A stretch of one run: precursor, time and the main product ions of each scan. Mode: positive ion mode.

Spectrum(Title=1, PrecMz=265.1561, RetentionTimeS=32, Mz=[100.0763,120.0804,121.0837,131.0478,149.0599,166.0869,167.0899,265.1536], height=[14,94,12,3,5,100,7,3])

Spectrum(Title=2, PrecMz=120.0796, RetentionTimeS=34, Mz=[91.0532,93.0325,93.0703,96.9958,98.9192,102.0645,103.0501,120.0791], height=[6,5,10,6,3,8,13,100])

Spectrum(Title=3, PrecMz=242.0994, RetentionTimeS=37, Mz=[84.0456,86.0931,88.0375,109.0739,119.0864,124.0406,132.1018,146.0602,152.0833,156.1374,171.1204,177.1152,177.9566,197.1203,223.1069,232.1449,238.0382,242.1019], height=[14,10,14,9,14,12,13,10,9,11,11,9,11,14,9,11,9,100])

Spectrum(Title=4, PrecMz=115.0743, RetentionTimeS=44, Mz=[90.9477,96.0437,97.0640,115.0738], height=[8,5,100,54])

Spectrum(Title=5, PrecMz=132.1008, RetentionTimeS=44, Mz=[83.0147,86.0957,113.9613,115.0765,132.1020], height=[17,100,5,26,45])

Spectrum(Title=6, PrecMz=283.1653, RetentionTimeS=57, Mz=[83.0596,84.0435,107.0603,113.0542,113.1306,122.0288,148.0441,165.1019,168.1109,171.0122,173.0913,179.0721,183.0694,192.1049,206.1196,236.0920,253.2371,283.1631], height=[21,8,8,11,7,10,8,9,14,8,8,8,9,8,12,8,9,100])

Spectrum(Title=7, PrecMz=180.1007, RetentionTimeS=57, Mz=[91.0530,96.0603,103.0188,117.0719,118.0691,120.9328,121.0593,124.0467,129.1046,129.9772,133.1009,134.0654,134.0961,142.0594,145.0969,155.9769,164.0663,180.1007], height=[23,4,3,6,3,3,6,9,4,3,3,3,63,2,3,4,5,100])

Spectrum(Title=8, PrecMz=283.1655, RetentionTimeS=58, Mz=[77.0367,83.0596,83.0875,91.0550,96.0790,120.0767,121.0721,122.0820,139.1189,165.1063,179.1129,183.0629,183.1328,185.1090,209.0870,214.0530,241.0968,283.1650], height=[13,18,10,10,10,12,10,12,12,11,10,16,16,11,12,10,10,100])

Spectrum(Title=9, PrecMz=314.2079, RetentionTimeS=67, Mz=[84.0792,110.0679,149.0569,156.0763,189.1056,202.0135,215.1365,235.1036,236.0935,238.1614,249.1216,250.1059,263.1149,268.2021,278.1032,296.1594,312.6924,314.2083], height=[6,13,3,3,4,11,9,3,5,3,3,5,3,9,3,3,3,100])

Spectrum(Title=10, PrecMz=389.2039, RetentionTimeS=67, Mz=[86.0931,115.0513,120.0724,146.0898,158.1179,164.0777,165.0744,171.0217,173.0870,174.0935,185.1273,197.1010,203.1039,211.1496,297.1595,369.2209,387.1880,389.2048], height=[25,11,11,13,12,14,14,12,11,13,22,17,15,11,18,12,100,88])

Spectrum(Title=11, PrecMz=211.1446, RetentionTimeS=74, Mz=[83.0217,84.0816,94.0241,96.0416,101.1021,126.0938,127.0915,136.0706,136.0995,137.1080,145.0774,151.1231,152.1238,193.0848,193.1317,200.1469,207.1145,211.1461], height=[12,11,16,26,16,13,11,20,58,11,9,68,14,12,21,16,11,100])

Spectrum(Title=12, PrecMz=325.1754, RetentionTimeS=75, Mz=[86.0559,98.0605,108.0493,125.0673,125.1286,128.0749,140.0812,147.1086,164.0954,183.1103,185.1095,197.1542,220.0585,223.1155,225.1243,266.1016,307.1476,325.1765], height=[12,13,12,15,13,12,12,13,17,13,17,15,13,13,28,14,13,100])

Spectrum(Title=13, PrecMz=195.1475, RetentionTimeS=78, Mz=[107.0436,108.0782,114.1033,120.0803,125.0664,126.0991,134.0951,140.9380,146.0977,149.0085,163.1145,173.9855,174.1136,177.1045,178.1212,179.0661,180.0640,195.1483], height=[11,8,7,6,6,7,9,6,6,7,7,6,6,7,11,6,6,100])

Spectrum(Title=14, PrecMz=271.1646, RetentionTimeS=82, Mz=[83.0452,86.0861,96.0763,117.0556,120.0848,126.0913,136.0745,138.0937,152.0461,156.0507,171.1109,176.0725,206.0759,244.1824,247.0147,252.0863,258.1794,271.1619], height=[11,10,12,9,12,9,9,10,11,9,14,13,13,15,10,10,9,100])

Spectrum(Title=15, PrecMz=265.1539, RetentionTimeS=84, Mz=[104.0505,115.0859,118.0865,120.0791,121.0851,130.0860,132.0398,133.0325,147.1195,161.0857,188.0738,219.1459,220.0954,231.1480,247.1354,259.0360,263.1423,265.1547], height=[10,5,5,100,9,4,4,3,5,3,4,6,5,4,5,4,8,74])

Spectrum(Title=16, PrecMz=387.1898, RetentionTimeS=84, Mz=[104.0479,129.0876,134.0674,140.0770,142.0409,156.0671,185.1068,195.0654,211.1167,213.0863,214.0796,241.0489,297.1635,299.1691,310.1094,369.1774,372.1913,387.1872], height=[7,7,7,6,7,6,9,8,10,7,6,6,18,8,6,8,9,100])

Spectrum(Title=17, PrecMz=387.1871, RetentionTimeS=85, Mz=[101.0579,149.0687,161.0973,182.0645,200.1142,215.0860,219.1376,225.1050,232.1055,239.1449,247.1090,260.1339,261.1297,279.1436,297.1570,298.1425,314.1534,387.1847], height=[6,8,8,7,7,8,7,9,10,7,7,8,14,8,34,7,8,100])

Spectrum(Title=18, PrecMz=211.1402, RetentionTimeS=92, Mz=[78.0670,84.0776,125.0359,139.0713,140.0853,141.0731,151.1209,166.0860,168.0657,190.1267,191.0289,193.1374,195.1237,196.1288,201.0509,201.1210,209.1243,211.1420], height=[7,12,7,8,7,10,18,11,12,11,8,13,10,8,7,7,9,100])

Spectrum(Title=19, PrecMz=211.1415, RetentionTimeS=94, Mz=[87.1038,103.0529,112.0875,120.0804,124.1091,131.0516,136.1010,141.0520,149.0552,159.0796,166.0913,167.1310,169.1352,171.0162,187.1133,195.1353,197.7929,211.1423], height=[11,7,17,14,8,11,7,8,8,6,11,7,8,7,7,17,10,100])

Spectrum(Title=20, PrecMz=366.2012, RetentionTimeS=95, Mz=[100.0794,110.0923,120.0374,120.0784,128.1074,136.0741,166.0864,174.0931,207.1138,217.0876,219.1513,247.1464,253.1546,267.1081,273.1140,276.8844,318.1257,324.0385], height=[11,16,13,100,14,16,14,15,12,11,36,31,16,15,13,15,17,12])

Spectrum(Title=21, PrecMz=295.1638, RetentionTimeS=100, Mz=[129.1014,133.0948,149.0637,151.1137,172.9881,173.1104,195.1095,197.1353,235.1210,246.0303,261.1757,267.9028,276.1395,277.0855,288.7942,293.1451,293.2114,295.1661], height=[3,2,2,3,3,3,7,4,3,3,3,3,3,3,2,4,3,100])

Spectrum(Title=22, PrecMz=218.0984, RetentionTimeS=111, Mz=[74.9756,84.9612,97.0630,104.0313,113.0351,122.0407,128.0938,143.0048,147.1145,153.0230,161.0640,162.0619,170.0726,171.0316,177.0501,189.0383,207.0524,208.0511], height=[9,25,13,26,84,100,10,20,11,11,75,9,30,18,26,21,34,9])

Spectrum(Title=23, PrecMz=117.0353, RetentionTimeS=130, Mz=[75.0251,89.0401,105.0807,114.0192,117.0337], height=[31,41,8,14,100])

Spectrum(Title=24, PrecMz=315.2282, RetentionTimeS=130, Mz=[97.0625,112.0745,123.0737,158.1160,159.1213,160.1021,160.1185,162.0668,168.0712,191.0068,212.0386,250.1338,276.0492,295.1500,299.1934,308.1300,313.1777,313.2215], height=[3,3,3,100,12,3,8,3,3,3,3,3,4,5,5,3,11,7])

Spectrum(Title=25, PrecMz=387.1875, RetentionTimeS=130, Mz=[86.0950,100.0722,116.0725,123.0844,132.0682,152.0804,164.0817,182.0875,197.1017,205.1068,207.1214,237.1309,259.1302,279.1417,297.1542,298.1650,369.1803,387.1873], height=[2,2,2,2,2,2,3,2,2,2,2,3,7,4,28,2,4,100])

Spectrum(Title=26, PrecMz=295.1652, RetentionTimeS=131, Mz=[84.0809,86.0947,95.0612,101.0571,133.0710,170.0923,193.1450,194.0673,195.1132,197.1276,206.1174,213.1143,215.0364,228.0960,261.1338,273.1387,293.1510,295.1653], height=[20,12,9,16,9,9,9,12,31,20,11,13,11,9,11,9,32,100])

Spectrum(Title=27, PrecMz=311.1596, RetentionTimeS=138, Mz=[112.0378,120.0796,193.0951,194.0995,209.1268,211.1073,293.1487,309.1805,311.1597], height=[1,1,3,1,3,3,2,25,100])

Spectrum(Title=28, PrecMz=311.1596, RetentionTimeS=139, Mz=[112.0388,147.0891,193.0987,209.1271,211.1054,293.1449,309.1805,311.1595], height=[2,2,3,8,4,4,61,100])

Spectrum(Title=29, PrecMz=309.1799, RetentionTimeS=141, Mz=[84.0788,99.0674,109.0719,120.0784,136.0747,145.0799,189.0754,189.1404,192.1168,209.1726,221.1258,246.1198,248.0805,261.1220,263.1391,264.1729,307.1390,309.1835], height=[28,16,26,26,30,17,23,24,17,17,17,17,16,16,22,21,20,100])

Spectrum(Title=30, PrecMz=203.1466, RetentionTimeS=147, Mz=[83.0847,84.0817,86.0951,108.0809,113.1050,125.0819,126.0899,127.0939,134.0968,140.0981,150.0919,168.1007,169.1025,177.1037,178.0841,180.1008,195.1111,203.1465], height=[21,2,4,9,3,5,42,2,2,3,2,19,2,2,2,5,9,100])

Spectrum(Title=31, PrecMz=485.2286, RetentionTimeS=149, Mz=[120.0802,122.0954,180.1017,181.1093,195.0771,223.0715,244.1297,294.1486,295.1563,322.1418,363.2079,423.2284,424.2313,425.2379,439.2221,467.2183,468.2216,485.2310], height=[3,4,11,4,3,3,4,4,6,3,3,100,25,5,9,20,5,4])

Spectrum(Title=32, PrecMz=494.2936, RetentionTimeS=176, Mz=[128.0712,143.0852,161.1306,166.0816,180.1025,187.1234,269.1178,394.3080,396.3276,397.3292,414.3370,415.3375,416.3470,473.3477,474.3502,492.2806,492.3479,494.2955], height=[12,9,11,8,9,10,8,9,29,21,100,25,18,50,17,11,8,56])

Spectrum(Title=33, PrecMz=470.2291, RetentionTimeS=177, Mz=[83.0841,138.0559,173.1044,180.0994,199.1233,213.1028,226.1091,227.1178,256.1144,269.1269,270.1137,286.1293,287.1369,329.1522,345.1439,346.1458,347.1610,468.3178], height=[12,9,8,13,9,17,15,9,8,16,9,9,48,8,100,19,16,16])

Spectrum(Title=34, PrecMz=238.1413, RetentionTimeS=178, Mz=[84.0790,107.0452,107.0897,108.0716,135.1167,152.1078,180.1548,220.1255,220.1837,221.1875,222.0557,238.1422], height=[11,8,10,10,13,8,7,10,14,12,13,100])

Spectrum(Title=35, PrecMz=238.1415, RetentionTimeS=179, Mz=[85.0255,93.0667,117.0705,117.9891,121.0644,147.1139,157.1382,162.0413,173.1300,181.0980,201.1229,219.1748,225.0763,226.0882,238.1384], height=[13,8,8,10,14,14,9,11,11,10,12,8,11,11,100])

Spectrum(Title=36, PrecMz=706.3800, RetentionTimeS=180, Mz=[150.0892,166.0841,180.1011,275.1767,321.1564,322.1679,323.1736,343.1652,345.1808,395.1990,470.2675,537.3077,538.3022,660.3781,662.3917,663.3956,664.4076,706.3873], height=[19,11,20,23,22,25,10,23,12,13,12,30,9,19,100,41,14,29])

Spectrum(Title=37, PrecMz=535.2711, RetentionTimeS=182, Mz=[220.1024,232.0997,233.1084,234.1132,235.1210,245.1058,247.1207,293.1295,321.1271,334.1340,335.1395,336.1473,350.1632,409.1761,410.1874,411.1883,533.2581,535.2708], height=[7,7,12,10,8,10,15,18,6,9,13,11,15,30,73,18,12,100])

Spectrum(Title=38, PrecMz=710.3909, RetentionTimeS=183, Mz=[166.0845,247.1177,293.1297,326.1646,327.1717,338.1649,340.1780,386.1839,398.1825,400.1971,458.2077,459.2148,460.2208,461.2212,585.3085,586.3148,708.3773,710.3928], height=[10,12,41,46,19,12,13,20,18,12,16,38,42,16,50,13,51,100])

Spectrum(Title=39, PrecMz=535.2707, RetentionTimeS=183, Mz=[126.0919,220.1018,233.1075,245.1071,247.1196,293.1276,307.1231,334.1275,335.1422,349.1488,350.1650,409.1771,410.1838,411.1904,532.3286,533.2591,533.3372,535.2729], height=[16,10,28,11,15,28,11,14,17,11,21,50,89,17,10,31,11,100])

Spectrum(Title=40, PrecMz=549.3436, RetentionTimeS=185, Mz=[197.1065,198.1182,211.1250,212.1269,223.1274,225.1378,226.1438,227.1538,241.1720,269.1267,271.1464,299.1742,300.1827,301.1873,424.2569,425.2667,547.3295,549.3446], height=[10,11,14,14,11,27,11,10,10,12,13,94,100,17,10,16,18,86])

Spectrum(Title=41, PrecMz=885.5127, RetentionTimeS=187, Mz=[316.1793,343.1650,344.1673,376.2034,377.2074,390.2167,508.2472,509.2477,510.2537,561.3083,633.3273,634.3309,635.3431,760.4269,761.4342,881.4850,883.4989,885.5135], height=[14,63,14,20,15,20,34,15,17,26,23,19,40,47,19,13,49,100])

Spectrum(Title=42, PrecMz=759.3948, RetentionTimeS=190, Mz=[166.0844,180.0989,193.1035,210.1253,269.1370,270.1485,271.1491,280.1335,285.1572,303.1716,342.1341,345.1841,346.1842,395.2305,396.2325,470.2685,595.3440,756.3934], height=[18,18,28,55,34,79,29,100,20,89,30,38,24,95,30,41,30,19])

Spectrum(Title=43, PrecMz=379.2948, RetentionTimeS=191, Mz=[87.0890,95.0857,119.0825,129.0674,130.0766,131.0833,133.1002,150.0568,151.0726,166.0905,171.1218,178.0739,208.1302,217.1207,344.2578,361.2834,362.2617,379.2956], height=[4,7,4,5,4,9,4,4,5,4,4,6,4,4,11,7,5,100])

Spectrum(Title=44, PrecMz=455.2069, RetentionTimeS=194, Mz=[93.0693,95.0481,105.0676,107.0840,109.0977,128.0612,133.0992,145.0994,157.0615,157.1032,169.0916,247.0946,315.1762,343.2603,353.1732,413.1974,437.1903,455.2081], height=[43,58,45,61,62,39,51,54,40,38,58,38,45,42,44,64,56,100])

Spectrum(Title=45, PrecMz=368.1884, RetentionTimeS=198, Mz=[86.0037,95.0828,105.0670,131.0818,132.0089,187.1453,192.0474,219.1329,239.1652,251.2220,273.0041,284.1429,288.1969,308.1709,313.1742,323.1867,366.2806,368.1893], height=[37,15,25,20,26,17,39,14,13,14,13,14,14,14,16,31,25,100])

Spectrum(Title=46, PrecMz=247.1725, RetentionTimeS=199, Mz=[80.0504,81.0664,85.0132,86.0093,93.0554,95.0842,113.0401,124.0847,128.0314,147.0787,168.0018,186.1311,210.0994,211.0618,219.0931,220.1052,229.1629,247.1745], height=[15,11,9,11,8,8,13,8,14,8,8,12,12,8,8,9,26,100])

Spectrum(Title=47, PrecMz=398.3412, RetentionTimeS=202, Mz=[98.0932,161.1341,175.1477,345.2424,361.2554,361.2866,363.2565,379.3030,380.2961,381.2581,381.3084,389.2688,396.2466,396.3261,398.3422], height=[1,1,1,1,1,1,1,3,1,1,1,1,1,1,100])

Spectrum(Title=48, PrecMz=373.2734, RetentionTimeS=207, Mz=[133.1009,145.0983,161.1321,207.1377,301.2198,311.1820,319.2370,325.2002,335.2191,337.2522,355.2640,356.2673,356.2920,357.2962,363.2975,370.2031,371.2087,373.2740], height=[5,6,8,6,5,7,8,8,5,16,100,29,26,12,14,24,22,52])

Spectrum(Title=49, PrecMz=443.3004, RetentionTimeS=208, Mz=[93.0670,95.0472,95.0858,107.0852,121.0998,123.0790,127.0727,147.1195,161.0604,177.1280,259.1668,261.1845,275.2074,305.2493,371.2620,389.2688,407.2201,407.2827], height=[60,57,94,54,79,62,56,68,54,75,100,54,68,59,73,68,67,63])

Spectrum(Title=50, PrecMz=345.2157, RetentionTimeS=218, Mz=[144.0721,146.0597,161.0684,167.0768,170.0581,171.0606,172.0349,184.0762,185.0750,199.0844,206.0721,240.2283,285.1972,286.1974,296.1471,326.2192,327.2194,345.2164], height=[9,10,8,9,14,7,7,17,6,8,10,11,28,7,8,7,7,100])

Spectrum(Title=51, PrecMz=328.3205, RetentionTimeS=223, Mz=[83.0842,107.0805,110.1012,112.0817,117.0755,131.0659,133.0633,135.0832,165.0708,186.2228,188.1602,191.1879,210.1041,221.0955,256.1518,318.1857,326.7228,328.3223], height=[11,13,15,19,15,13,14,11,17,30,14,12,11,13,11,12,13,100])

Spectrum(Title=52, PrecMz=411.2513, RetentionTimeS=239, Mz=[110.0660,119.0842,122.0638,135.1145,136.0667,137.0588,167.1421,169.0983,195.1252,215.1763,279.2330,289.2129,321.0986,356.2713,373.2195,375.3015,395.3037,411.2521], height=[7,11,10,9,7,6,7,8,8,11,9,11,9,10,8,8,16,100])

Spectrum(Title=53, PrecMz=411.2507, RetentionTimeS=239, Mz=[81.0687,135.1241,137.0586,143.1157,159.1210,171.1148,183.1261,197.1337,198.1389,265.1521,307.2043,314.2818,315.0710,385.2256,391.2858,395.2955,409.2568,411.2509], height=[20,9,9,11,11,8,8,14,11,9,13,9,9,8,10,9,9,100])

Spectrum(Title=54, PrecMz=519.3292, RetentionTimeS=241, Mz=[121.0978,135.0719,157.1009,166.0515,218.1125,263.1714,289.1776,311.2067,359.2151,389.2365,446.2959,460.2352,501.2994,501.3372,503.3323,516.3608,517.3145,519.3295], height=[8,12,11,12,12,8,9,14,8,9,8,11,9,11,8,11,79,100])

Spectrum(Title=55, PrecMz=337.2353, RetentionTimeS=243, Mz=[109.1001,121.0373,131.0892,149.0708,173.0169,186.9388,200.1044,203.0639,216.0746,216.1680,224.1760,261.0811,283.2017,293.1451,295.0822,318.6616,329.2031,337.2387], height=[8,8,6,6,7,8,6,6,8,9,10,6,7,10,7,8,11,100])

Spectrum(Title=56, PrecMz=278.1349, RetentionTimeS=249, Mz=[129.0670,135.1134,179.0885,180.0670,188.1077,189.0957,195.0927,196.0995,203.0962,208.0980,209.1083,225.1177,228.1119,237.1268,239.1180,248.1234,260.1248,278.1311], height=[16,14,14,28,14,17,15,23,13,16,27,15,20,24,17,100,21,23])

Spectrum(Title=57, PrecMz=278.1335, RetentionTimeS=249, Mz=[81.0237,152.0459,167.0688,192.0611,201.0906,209.1097,211.1078,214.1079,219.0786,228.1158,237.1263,248.1240,249.1297,251.1171,254.7347,260.1186,269.1132,278.1306], height=[16,16,31,15,17,26,26,15,20,57,18,100,21,15,16,18,17,25])

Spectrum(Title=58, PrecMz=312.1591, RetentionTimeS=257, Mz=[86.0961,112.0742,115.0521,131.0478,141.0685,161.0566,164.1072,169.0636,197.0601,199.0748,227.0695,228.0732,312.1595], height=[3,20,4,5,19,5,4,31,13,15,100,16,88])

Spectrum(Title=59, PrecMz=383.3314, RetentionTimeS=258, Mz=[81.0670,93.0682,94.1032,95.0843,97.0660,107.0838,123.1184,133.1009,145.0985,147.0778,147.1131,149.1316,161.1299,227.1832,229.1943,255.2109,365.3092,383.3329], height=[33,18,17,21,33,17,25,24,21,18,16,27,18,19,23,23,17,100])

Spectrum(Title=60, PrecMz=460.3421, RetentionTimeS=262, Mz=[105.0724,119.0828,125.0961,127.0780,131.0827,145.0982,149.0984,175.1082,184.1284,197.1344,229.2012,243.1233,285.2213,303.2306,317.2329,443.3282,458.3365,460.3454], height=[9,12,14,8,9,10,9,10,7,12,8,9,11,12,11,15,10,100])

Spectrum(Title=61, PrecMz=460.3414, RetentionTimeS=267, Mz=[303.2294,425.3087,442.3318,443.3346,444.3347,460.3422], height=[3,5,73,20,3,100])

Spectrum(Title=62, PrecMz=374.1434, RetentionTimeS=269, Mz=[115.0745,127.0521,244.0794,247.0675,260.0761,274.0881,282.2097,284.1448,312.1280,312.1433,315.2401,328.1272,329.1416,331.1636,337.2546,347.1845,357.2847,374.1452], height=[6,6,10,9,16,9,10,27,8,10,6,10,9,12,7,10,7,100])

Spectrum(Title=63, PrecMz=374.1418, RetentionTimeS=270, Mz=[117.0714,149.0959,155.0681,195.0991,208.1084,227.1245,232.0460,240.0834,247.0703,272.0760,286.0918,287.1244,290.0631,305.1815,328.1503,346.1464,372.2838,374.1382], height=[11,14,9,10,13,12,10,12,11,10,10,10,9,12,10,14,16,100])

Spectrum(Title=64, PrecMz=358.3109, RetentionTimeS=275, Mz=[95.0833,107.0829,121.0992,133.1007,137.1416,147.1138,150.1305,159.1102,176.0360,177.1656,191.1386,210.1842,217.1972,323.2771,340.3186,341.2827,342.2913,358.3137], height=[17,14,12,18,13,12,15,13,12,10,15,11,12,21,14,14,12,100])

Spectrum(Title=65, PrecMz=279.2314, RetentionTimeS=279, Mz=[79.0578,81.0655,93.0731,95.0878,99.0807,105.0684,109.1031,117.1079,119.0822,123.1235,137.0228,141.0080,145.0987,166.0573,191.0719,208.1691,250.2523,279.2332], height=[36,73,64,64,33,67,73,61,71,38,38,35,39,48,36,100,41,61])

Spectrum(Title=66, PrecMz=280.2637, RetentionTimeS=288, Mz=[81.0708,94.0780,95.0872,109.1009,111.1136,123.1206,135.1136,137.0574,181.1261,185.0346,192.1563,208.1721,209.1538,241.0893,246.1404,253.1925,257.1460,280.2640], height=[18,5,6,9,4,5,5,5,5,5,6,17,4,4,6,6,5,100])

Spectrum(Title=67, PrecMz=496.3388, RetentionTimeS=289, Mz=[85.1008,86.0950,98.9837,104.1047,109.1037,124.9992,149.0934,166.0638,184.0729,185.0715,287.1780,313.2715,439.3124,440.3170,457.3272,463.3413,478.3268,496.3405], height=[3,12,4,36,3,24,4,4,68,3,3,4,7,3,6,4,10,100])

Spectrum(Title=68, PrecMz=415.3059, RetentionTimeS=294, Mz=[95.0868,106.0512,109.1026,116.0363,133.1042,157.1040,159.1149,174.0700,178.0741,201.1628,225.1612,245.1558,333.7794,373.2758,374.2784,395.2929,399.3266,415.3044], height=[3,3,9,4,3,3,12,3,3,4,7,4,3,9,13,4,4,100])

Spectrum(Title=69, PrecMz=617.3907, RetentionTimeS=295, Mz=[84.0794,97.0642,125.0600,127.0307,149.1231,159.1089,188.1178,244.1322,277.0892,330.2760,388.3434,475.3910,510.2733,517.3299,525.3337,568.4345,615.3775,617.3882], height=[4,5,6,4,4,4,4,5,22,4,5,4,4,4,5,4,5,100])

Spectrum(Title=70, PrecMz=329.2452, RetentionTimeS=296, Mz=[76.0368,84.0812,93.0683,97.0985,109.1012,119.0812,133.0626,144.0923,177.1658,195.0921,209.1099,215.1797,224.2411,228.1877,237.2240,267.2872,312.2579,329.2451], height=[59,13,15,16,14,13,14,25,14,17,18,16,13,13,20,18,18,100])

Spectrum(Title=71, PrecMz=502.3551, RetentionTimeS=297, Mz=[81.0686,82.0668,107.0863,119.0814,128.0680,131.0883,133.0980,135.1171,147.0987,147.1152,161.1345,424.3280,484.3390,485.3199,499.3139,499.3663,500.4121,502.3533], height=[2,3,5,3,4,2,2,3,2,3,4,2,3,2,2,4,2,100])

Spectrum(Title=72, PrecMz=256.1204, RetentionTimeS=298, Mz=[167.0668,168.0713,177.1600,182.0877,188.8018,189.0905,194.0092,196.1011,197.0434,197.1023,203.1026,205.0822,209.0925,215.1023,216.1106,224.1148,226.1091,227.1087], height=[20,23,16,36,19,22,15,55,15,39,39,20,20,42,19,23,100,15])

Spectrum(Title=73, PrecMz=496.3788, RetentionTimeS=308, Mz=[81.0704,95.0849,97.1013,107.0825,121.0652,122.0682,132.1017,133.0975,138.0914,159.1095,159.1322,327.2916,341.2740,374.2710,478.3641,479.3742,493.3133,496.3792], height=[7,5,5,5,68,6,4,5,15,4,4,10,5,4,51,12,5,100])

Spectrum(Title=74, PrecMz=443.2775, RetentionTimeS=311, Mz=[86.0941,117.0719,135.0943,155.0692,162.0894,163.0758,165.0880,166.0920,186.1279,187.1469,211.0976,219.0983,246.1961,313.2548,361.2076,423.2889,441.2552,443.2779], height=[10,11,13,10,10,11,13,10,10,13,11,14,13,10,13,10,10,100])

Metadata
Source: Homo sapiens
Instrument: maXis
Sample: method: reverse phase C18, ESI positive, maXis II; material: feces; clinical group: healthy; extract: methanol-water (1:1)
Title: twin study
